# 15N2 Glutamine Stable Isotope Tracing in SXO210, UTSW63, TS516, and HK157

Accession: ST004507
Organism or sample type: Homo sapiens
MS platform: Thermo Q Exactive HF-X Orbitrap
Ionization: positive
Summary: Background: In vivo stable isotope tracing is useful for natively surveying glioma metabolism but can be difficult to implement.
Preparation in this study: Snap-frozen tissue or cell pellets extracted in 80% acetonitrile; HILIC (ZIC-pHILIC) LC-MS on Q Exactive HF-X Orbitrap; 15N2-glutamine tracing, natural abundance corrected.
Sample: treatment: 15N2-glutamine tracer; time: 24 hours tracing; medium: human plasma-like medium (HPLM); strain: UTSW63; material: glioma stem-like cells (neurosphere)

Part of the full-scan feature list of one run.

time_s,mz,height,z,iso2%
626,837.052,2.5e4,-,-
626,121.101,2.4e4,-,-
626,217.081,2.2e4,-,-
626,606.081,2.2e4,-,-
626,244.190,2.1e4,-,-
626,166.915,2.1e4,-,-
626,351.018,2.0e4,-,-
626,89.086,2.0e4,-,-
627,300.842,1.4e5,-,-
627,414.783,8.2e4,-,-
627,250.024,8.0e4,-,-
627,284.868,7.7e4,-,-
627,382.835,6.9e4,-,-
627,436.765,6.4e4,-,-
627,429.010,5.5e4,-,-
627,120.065,5.1e4,-,-
627,183.964,4.8e4,-,-
627,220.915,4.8e4,-,-
627,450.992,4.4e4,-,-
627,238.852,3.6e4,-,-
627,342.899,3.4e4,-,-
627,176.884,3.3e4,-,-
627,488.947,2.8e4,-,-
627,246.923,2.6e4,-,-
627,492.814,2.6e4,-,-
627,313.174,2.6e4,-,-
627,476.840,2.6e4,-,-
627,354.772,2.5e4,-,-
627,157.097,2.2e4,-,-
627,239.138,2.2e4,-,-
627,148.096,2.1e4,-,-
627,356.838,2.0e4,-,-
628,265.111,1.4e5,-,-
628,403.130,8.6e4,-,-
628,338.798,6.1e4,-,-
628,262.896,5.4e4,-,-
628,220.886,4.5e4,-,-
628,345.085,4.1e4,-,-
628,204.912,3.7e4,-,-
628,472.974,3.0e4,-,-
628,112.075,2.9e4,-,-
628,445.134,2.5e4,-,-
629,122.107,4.9e4,-,-
629,292.934,3.5e4,-,-
629,171.131,3.2e4,-,-
629,134.117,2.8e4,-,-
629,454.858,2.7e4,-,-
629,584.354,2.3e4,-,-
629,250.037,2.3e4,-,-
631,313.112,2.2e4,-,-
631,172.096,2.2e4,-,-
631,224.062,2.1e4,-,-
632,85.076,3.1e4,-,-
632,172.922,3.0e4,-,-
632,628.379,2.1e4,-,-
633,220.924,3.2e4,-,-
633,354.856,2.5e4,-,-
633,218.935,2.4e4,-,-
634,340.880,2.7e4,-,-
635,122.083,1.0e5,-,-
635,376.992,3.3e4,-,-
635,339.882,2.5e4,-,-
635,388.225,2.5e4,-,-
635,149.059,2.4e4,-,-
635,396.914,2.4e4,-,-
635,156.948,2.3e4,-,-
635,396.841,2.3e4,-,-
635,404.857,1.9e4,-,-
637,398.849,4.7e4,-,-
637,420.830,3.5e4,-,-
637,143.106,2.3e4,-,-
637,179.060,2.3e4,-,-
637,328.160,2.2e4,-,-
637,380.867,2.1e4,-,-
638,294.876,3.8e4,-,-
638,122.088,2.5e4,-,-
638,319.876,2.3e4,-,-
638,346.981,2.2e4,-,-
638,77.071,2.1e4,-,-
639,104.992,1.3e5,-,-
639,122.071,9.0e4,-,-
639,89.072,2.3e4,-,-
639,115.086,2.2e4,-,-
640,304.898,8.6e4,-,-
640,322.908,5.8e4,-,-
640,551.965,2.7e4,-,-
640,558.787,2.6e4,-,-
640,336.846,2.5e4,-,-
640,146.980,2.1e4,-,-
641,82.945,4.0e4,-,-
641,392.872,2.3e4,-,-
641,118.083,2.0e4,-,-
641,118.110,2.0e4,-,-
642,96.921,1.1e5,-,-
642,89.107,3.5e4,-,-
642,96.927,2.8e4,-,-
642,234.909,2.6e4,-,-
642,342.854,2.2e4,-,-
642,89.055,2.0e4,-,-
644,338.882,9.0e4,-,-
644,176.874,6.4e4,-,-
644,142.947,6.2e4,-,-
644,234.917,3.1e4,-,-
644,400.885,3.0e4,-,-
644,196.877,2.9e4,-,-
644,360.864,2.9e4,-,-
644,470.787,2.1e4,-,-
644,85.028,2.1e4,-,-
645,136.061,1.8e5,-,-
645,278.902,5.3e4,-,-
645,122.077,3.2e4,-,-
645,141.065,2.9e4,-,-
645,166.051,2.8e4,-,-
645,442.856,2.7e4,-,-
645,236.898,2.4e4,-,-
645,416.860,2.0e4,-,-
646,122.078,6.0e4,-,-
646,114.892,2.7e4,-,-
646,518.897,2.2e4,-,-
646,412.963,2.1e4,-,-
647,94.929,1.8e5,-,-
647,320.872,7.3e4,-,-
647,522.929,6.2e4,-,-
647,528.937,6.2e4,-,-
647,547.969,5.9e4,-,-
647,164.929,5.9e4,-,-
647,528.925,5.3e4,1,-
647,544.911,4.2e4,-,-
647,544.898,3.5e4,-,-
647,566.893,3.2e4,-,-
647,550.920,2.9e4,-,-
647,175.143,2.7e4,-,-
647,742.198,2.3e4,-,-
647,241.091,2.2e4,-,-
648,506.943,1.5e5,1,15
648,506.955,1.1e5,-,-
648,118.064,3.7e4,-,-
648,386.151,2.5e4,-,-
648,268.103,2.3e4,-,-
649,502.000,5.2e4,-,-
649,240.093,2.7e4,-,-
649,235.079,2.7e4,-,-
649,130.061,2.3e4,-,-
649,563.946,2.2e4,-,-
649,376.898,2.2e4,-,-
651,146.925,5.0e4,-,-
651,214.983,4.3e4,-,-
651,207.158,2.9e4,-,-
651,115.094,2.4e4,-,-
652,136.061,2.0e5,-,-
652,98.918,3.4e4,-,-
652,364.864,2.3e4,-,-
652,393.978,2.1e4,-,-
652,89.034,2.0e4,-,-
653,156.980,6.0e4,-,-
653,303.902,2.9e4,-,-
653,177.086,2.4e4,-,-
653,167.078,2.0e4,-,-
654,131.117,2.3e5,-,-
654,200.893,4.6e4,-,-
654,97.064,2.7e4,-,-
654,97.028,2.6e4,-,-
654,336.846,2.2e4,-,-
655,122.088,2.5e4,-,-
655,94.045,2.3e4,-,-
655,276.195,2.2e4,-,-
655,281.050,2.2e4,-,-
655,239.148,2.1e4,-,-
655,236.898,2.1e4,-,-
656,251.053,3.3e4,-,-
656,268.945,2.7e4,-,-
656,505.958,2.7e4,-,-
656,404.175,2.3e4,-,-
656,296.101,2.3e4,-,-
658,252.971,1.2e5,-,-
658,274.953,4.1e4,-,-
658,246.889,2.4e4,-,-
659,236.997,1.4e5,-,-
659,483.990,6.4e4,-,-
659,260.905,3.9e4,-,-
659,89.072,2.4e4,-,-
659,120.966,2.2e4,-,-
659,307.025,2.0e4,-,-
659,290.927,2.0e4,-,-
660,258.979,4.4e4,-,-
660,365.205,3.2e4,-,-
660,252.048,3.2e4,-,-
660,175.118,3.1e4,-,-
660,337.886,2.8e4,-,-
660,297.006,2.7e4,-,-
660,282.839,2.4e4,-,-
660,216.978,2.4e4,-,-
660,352.053,2.2e4,-,-
660,318.988,2.1e4,-,-
660,138.135,2.0e4,-,-
660,142.034,2.0e4,-,-
660,259.128,2.0e4,-,-
661,382.875,5.2e4,-,-
661,122.078,4.2e4,-,-
661,215.015,2.8e4,-,-
